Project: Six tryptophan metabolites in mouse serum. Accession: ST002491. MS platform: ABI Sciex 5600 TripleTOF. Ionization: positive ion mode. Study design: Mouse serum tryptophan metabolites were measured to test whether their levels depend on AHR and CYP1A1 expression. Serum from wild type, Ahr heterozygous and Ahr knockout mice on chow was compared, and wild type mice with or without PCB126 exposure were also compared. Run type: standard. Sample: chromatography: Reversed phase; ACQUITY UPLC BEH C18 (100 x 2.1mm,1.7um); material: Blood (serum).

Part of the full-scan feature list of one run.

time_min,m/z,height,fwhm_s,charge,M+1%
5.86,409.2806,2.4e2,57,-,-
5.86,160.9613,1.8e2,7,-,-
5.86,525.3607,1.8e2,14,-,-
5.86,69.0116,1.8e2,147,-,-
5.86,181.9246,1.8e2,10,-,-
5.86,209.0787,1.7e2,10,-,-
5.86,138.9742,1.7e2,14,-,-
5.86,235.1669,1.6e2,21,-,-
5.86,304.8951,1.6e2,14,-,-
5.86,459.2569,1.4e2,36,-,-
5.86,127.0741,1.1e2,14,-,-
5.86,161.0956,9.1e1,119,-,-
5.86,820.8633,7.5e1,19,-,-
5.86,140.9616,6.8e1,45,-,-
5.86,111.9667,5.6e1,69,-,-
5.86,90.4900,5.0e1,19,-,-
5.90,177.0899,4.1e1,40,-,-
5.94,169.0862,5.7e1,17,-,-
5.98,384.3086,1.5e2,19,-,-
5.98,337.2226,1.4e2,33,-,-
5.98,355.0707,9.0e1,21,-,-
5.98,279.1786,8.9e1,50,-,-
5.98,256.0780,8.5e1,12,-,-
5.98,95.9537,4.7e1,29,-,-
6.02,243.1195,5.1e2,10,-,-
6.02,467.3245,3.7e2,10,-,-
6.02,275.8890,2.8e2,10,-,-
6.02,241.8831,2.5e2,7,-,-
6.02,229.1051,2.2e2,12,-,-
6.02,274.1702,2.0e2,10,-,-
6.02,101.0596,1.6e2,14,-,-
6.02,187.9234,1.5e2,12,-,-
6.02,241.1402,1.4e2,12,-,-
6.02,415.2332,1.4e2,17,-,-
6.02,285.8389,1.2e2,17,-,-
6.02,123.9650,1.2e2,21,-,-
6.02,209.9358,1.1e2,33,-,-
6.02,373.0999,9.4e1,19,-,-
6.02,436.3425,8.9e1,40,-,-
6.02,533.3283,8.4e1,36,-,-
6.02,226.9092,7.3e1,19,-,-
6.02,223.9883,7.3e1,36,-,-
6.02,139.0740,7.2e1,57,-,-
6.02,193.0829,6.8e1,29,-,-
6.06,283.1171,9.7e1,19,-,-
6.06,547.3451,7.7e1,24,-,-
6.10,153.0541,2.4e2,12,-,-
6.10,410.2855,9.0e1,19,-,-
6.10,273.0960,8.9e1,14,-,-
6.10,235.1704,7.3e1,24,-,-
6.14,302.1661,6.4e1,36,-,-
6.14,299.1856,6.3e1,26,-,-
6.14,221.1531,5.1e1,14,-,-
6.18,437.2352,8.7e2,7,-,-
6.18,332.2123,8.3e1,45,-,-
6.22,282.1026,7.2e2,12,-,-
6.22,397.1890,2.2e2,21,-,-
6.22,369.1931,2.0e2,14,-,-
6.22,372.1021,1.8e2,43,-,-
6.22,426.3092,1.5e2,24,-,-
6.22,205.0838,1.3e2,24,-,-
6.22,445.2409,1.2e2,40,-,-
6.22,181.0849,1.0e2,36,-,-
6.22,249.1849,1.0e2,14,-,-
6.22,289.1289,8.4e1,10,-,-
6.22,237.1099,5.9e1,33,-,-
6.22,80.9463,5.3e1,36,-,-
6.26,251.1849,2.5e2,12,-,-
6.26,313.1441,2.5e2,10,-,-
6.26,344.1771,2.2e2,12,-,-
6.26,56.9648,1.9e2,17,-,-
6.26,267.1220,1.9e2,17,-,-
6.26,56.0497,1.7e2,14,-,-
6.26,288.9223,1.6e2,19,-,-
6.26,214.1118,1.5e2,17,-,-
6.26,167.9157,1.5e2,10,-,-
6.26,150.1273,1.4e2,14,-,-
6.26,309.2028,1.0e2,69,-,-
6.26,299.1099,1.0e2,33,-,-
6.26,158.1540,9.6e1,64,-,-
6.26,120.9685,7.7e1,52,-,-
6.26,101.9634,7.1e1,21,-,-
6.26,91.0538,6.7e1,33,-,-
6.26,262.8586,5.7e1,17,-,-
6.26,269.1010,4.8e1,24,-,-
6.26,52.0056,4.2e1,29,-,-
6.34,140.9948,8.2e1,24,-,-
6.34,517.3000,7.0e1,57,-,-
6.38,320.2426,8.3e1,10,-,-
6.42,371.2053,2.4e2,21,-,-
6.42,484.3493,1.3e2,38,-,-
6.42,511.3478,8.6e1,38,-,-
6.42,109.0635,8.6e1,17,-,-
6.42,234.0967,5.8e1,17,-,-
6.42,230.8887,5.8e1,26,-,-
6.42,191.1058,4.2e1,14,-,-
6.46,392.2890,4.3e2,10,-,-
6.46,329.1939,4.0e2,38,-,-
6.46,195.1003,2.3e2,14,-,-
6.46,99.9687,2.1e2,10,-,-
6.46,279.1578,1.9e2,10,-,-
6.46,215.0886,1.8e2,10,-,-
6.46,223.9882,1.6e2,10,-,-
6.46,295.1533,1.6e2,31,-,-
6.46,109.9430,1.3e2,12,-,-
6.46,257.0997,1.3e2,17,-,-
6.46,186.9821,1.2e2,26,-,-
6.46,134.0805,1.2e2,14,-,-
6.46,207.0996,1.1e2,43,-,-
6.46,94.9653,9.9e1,17,-,-
6.46,355.1102,9.6e1,26,-,-
6.46,169.0849,8.3e1,45,-,-
6.46,184.9244,6.9e1,17,-,-
6.46,226.9508,5.7e1,19,-,-
6.46,99.9481,5.7e1,19,-,-
6.46,153.1273,4.7e1,14,-,-
6.50,481.2638,6.4e2,10,-,-
6.50,185.1148,2.8e2,10,-,-
6.50,275.1617,2.3e2,19,-,-
6.50,193.0838,1.4e2,24,-,-
6.50,265.8618,6.2e1,40,-,-
6.50,184.9604,4.9e1,21,-,-
6.54,199.1303,3.3e2,12,-,-
6.54,55.0078,2.8e2,78,-,-
6.54,283.1173,6.4e1,17,-,-
6.57,475.3271,2.9e2,12,-,-
6.57,390.2548,9.9e1,26,-,-
6.57,109.1010,8.8e1,21,-,-
6.57,249.1803,6.1e1,19,-,-
6.57,221.1529,5.0e1,14,-,-
6.61,317.1210,2.4e2,14,-,-
6.61,313.1432,1.7e2,19,-,-
6.61,453.3077,1.2e2,21,-,-
6.61,337.1268,1.1e2,40,-,-
6.61,141.0041,7.9e1,19,-,-
6.61,73.5321,7.3e1,31,-,-
6.61,174.9575,6.3e1,17,-,-
6.61,123.0796,6.1e1,67,-,-
6.61,179.1044,5.4e1,24,-,-
6.65,194.1166,3.0e2,12,-,-
6.65,261.1325,1.8e2,36,-,-
6.65,285.2780,1.7e2,31,-,-
6.65,161.0128,1.4e2,10,-,-
6.65,111.0797,1.0e2,14,-,-
6.65,237.8649,9.4e1,24,-,-
6.65,191.9367,6.7e1,43,-,-
6.65,297.0893,6.3e1,19,-,-
6.65,115.9390,5.2e1,33,-,-
6.69,341.0949,1.1e2,33,-,-
6.69,183.0636,8.5e1,38,-,-
6.69,302.1687,4.9e1,19,-,-
6.73,301.0770,6.7e1,24,-,-
6.77,206.0809,5.3e2,7,-,-
6.77,332.2102,1.6e2,24,-,-
6.77,475.2874,1.4e2,121,-,-
6.77,279.1573,9.9e1,33,-,-
6.77,273.1094,6.9e1,17,-,-
6.77,181.1223,6.7e1,33,-,-
6.77,143.1080,5.9e1,14,-,-
6.81,431.2629,3.4e2,55,-,-
6.81,275.1659,3.0e2,10,-,-
6.81,358.1994,2.8e2,31,-,-
6.81,369.1937,2.2e2,14,-,-
6.81,281.1384,2.1e2,19,-,-
6.81,209.9376,1.8e2,26,-,-
6.81,209.1164,1.6e2,24,-,-
6.81,79.0214,1.5e2,10,-,-
6.81,387.2005,1.5e2,52,-,-
6.81,140.9626,1.3e2,21,-,-
6.81,77.9981,1.3e2,19,-,-
6.81,414.2685,1.3e2,24,-,-
6.81,315.1391,1.2e2,24,-,-
6.81,294.8628,1.1e2,105,-,-
6.81,139.1114,1.0e2,55,-,-
6.81,308.2116,9.9e1,12,-,-
6.81,289.1259,9.6e1,40,-,-
6.81,87.9379,9.4e1,21,-,-
6.81,286.1339,8.5e1,38,-,-
6.81,263.1259,8.2e1,21,-,-
6.81,160.9623,8.0e1,38,-,-
6.81,245.0998,7.9e1,31,-,-
6.81,123.9645,7.0e1,24,-,-
6.89,55.0117,9.7e1,21,-,-
6.89,237.1480,8.6e1,17,-,-
6.89,178.1215,5.2e1,38,-,-
6.93,225.9127,8.4e1,69,-,-
6.97,239.0889,6.7e2,10,-,-
6.97,182.1905,3.5e2,7,-,-
6.97,505.3323,1.5e2,48,-,-
6.97,327.1782,1.4e2,48,-,-
6.97,293.8562,1.3e2,62,-,-
6.97,138.9765,1.3e2,29,-,-
6.97,253.1040,1.2e2,21,-,-
6.97,303.8844,1.1e2,59,-,-
6.97,356.2808,1.0e2,38,-,-
6.97,120.9681,9.9e1,31,-,-
6.97,253.9089,9.4e1,21,-,-
6.97,167.9172,9.1e1,48,-,-
6.97,151.0352,8.0e1,69,-,-
6.97,363.0778,6.5e1,19,-,-
